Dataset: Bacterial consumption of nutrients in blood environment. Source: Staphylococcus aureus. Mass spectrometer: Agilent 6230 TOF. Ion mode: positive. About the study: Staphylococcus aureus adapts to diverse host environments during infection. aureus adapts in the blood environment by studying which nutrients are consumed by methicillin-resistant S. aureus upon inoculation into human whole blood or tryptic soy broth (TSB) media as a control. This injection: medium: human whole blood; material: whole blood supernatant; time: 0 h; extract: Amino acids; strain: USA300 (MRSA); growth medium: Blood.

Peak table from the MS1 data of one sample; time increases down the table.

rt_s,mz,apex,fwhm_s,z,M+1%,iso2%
385,458.383,8.1e3,125,-,-,-
386,663.458,1.2e4,426,-,-,-
387,148.096,8.3e3,31,-,-,-
388,90.055,4.4e4,31,-,-,-
388,207.063,3.7e4,191,-,-,-
388,133.007,1.1e4,179,-,-,-
390,191.047,3.1e4,39,-,-,-
390,384.154,3.1e4,99,-,-,-
390,327.019,1.7e4,23,-,-,-
390,395.007,1.0e4,26,-,-,-
390,619.438,8.6e3,99,-,-,-
390,413.318,8.5e3,8,-,-,-
391,60.068,3.8e4,55,-,-,-
391,559.520,1.7e4,96,-,-,-
391,259.032,1.3e4,26,-,-,-
391,598.967,8.0e3,23,-,-,-
393,537.397,2.4e4,89,-,-,-
393,462.994,1.0e4,23,-,-,-
394,147.076,3.6e4,36,-,-,-
394,444.340,8.7e3,97,-,-,-
394,406.333,7.7e3,57,-,-,-
395,487.364,1.7e4,122,1,38,-
395,141.088,1.1e4,100,-,-,-
395,575.415,9.7e3,100,1,42,-
396,355.284,1.6e4,212,-,-,-
396,169.085,1.4e4,129,-,-,-
396,531.388,1.3e4,101,-,-,-
396,385.295,1.1e4,222,-,-,-
397,443.338,2.8e4,219,-,-,-
397,205.131,9.1e3,45,-,-,-
397,530.981,9.0e3,25,-,-,-
398,399.310,3.0e4,220,-,-,-
398,429.318,1.2e4,205,-,-,-
398,457.351,7.8e3,221,-,-,-
401,400.315,8.5e3,161,-,-,-
402,155.058,1.7e4,5,-,-,-
402,217.108,1.4e4,220,-,-,-
402,838.470,1.1e4,17,1,36,-
402,261.136,1.0e4,216,-,-,-
403,132.075,3.7e4,30,-,-,-
403,498.224,1.4e4,17,2,50,-
403,154.060,1.2e4,26,-,-,-
403,305.164,8.7e3,156,-,-,-
404,490.291,1.1e4,13,-,-,-
407,430.246,1.4e4,74,-,-,-
408,98.057,1.6e4,59,-,-,-
413,504.343,1.1e4,22,-,-,-
413,922.799,1.0e4,50,-,-,-
414,76.039,1.7e4,23,-,-,-
416,152.023,1.5e4,33,-,-,-
416,718.839,1.4e4,64,-,-,-
416,854.813,1.3e4,56,-,-,-
417,90.090,2.1e4,112,-,-,-
418,399.248,8.5e3,35,-,-,-
421,650.852,1.4e4,79,-,-,-
425,786.826,1.1e4,56,-,-,-
426,837.468,2.3e4,16,-,-,-
426,498.229,9.5e3,17,-,-,-
427,514.879,2.2e4,87,-,-,-
428,446.892,2.7e4,100,-,-,-
428,785.459,9.2e3,14,1,48,-
430,174.115,8.6e3,17,-,-,-
431,160.036,2.3e4,14,-,-,-
431,296.013,1.1e4,13,-,-,-
432,378.905,3.3e4,113,-,-,-
432,157.099,2.0e4,16,-,-,-
432,176.014,8.1e3,15,-,-,-
433,70.066,1.5e4,18,-,-,-
433,702.866,1.2e4,23,-,-,-
436,133.063,9.4e3,17,-,-,-
437,173.074,4.3e4,16,-,-,-
437,582.866,1.8e4,84,-,-,-
440,666.826,9.6e3,106,-,-,-
443,870.787,9.3e3,79,-,-,-
443,265.174,7.7e3,13,-,-,-
445,802.800,8.8e3,91,-,-,-
446,129.067,3.3e4,20,-,-,-
447,734.813,1.0e4,102,-,-,-
447,938.774,8.5e3,82,-,-,-
448,310.918,3.9e4,121,-,-,-
453,459.318,9.0e3,34,-,-,-
454,327.019,1.0e4,17,-,-,-
454,265.177,8.1e3,22,-,-,-
456,207.017,1.3e4,17,-,-,-
456,259.032,1.1e4,17,-,-,-
456,517.253,9.6e3,131,-,-,-
458,358.986,9.4e3,230,-,-,-
458,342.993,8.4e3,18,-,-,-
462,399.248,9.6e3,24,-,-,-
463,169.080,1.3e4,15,-,-,-
465,201.076,1.6e4,35,-,-,-
467,202.071,1.4e4,31,-,-,-
469,598.840,1.1e4,115,-,-,-
471,265.174,8.1e3,23,-,-,-
474,750.786,7.9e3,114,-,-,-
475,530.853,1.4e4,119,-,-,-
478,176.014,2.8e4,18,-,-,-
479,767.159,9.1e3,263,-,-,-
480,160.040,8.1e3,20,-,-,-
481,119.107,2.7e4,38,-,-,-
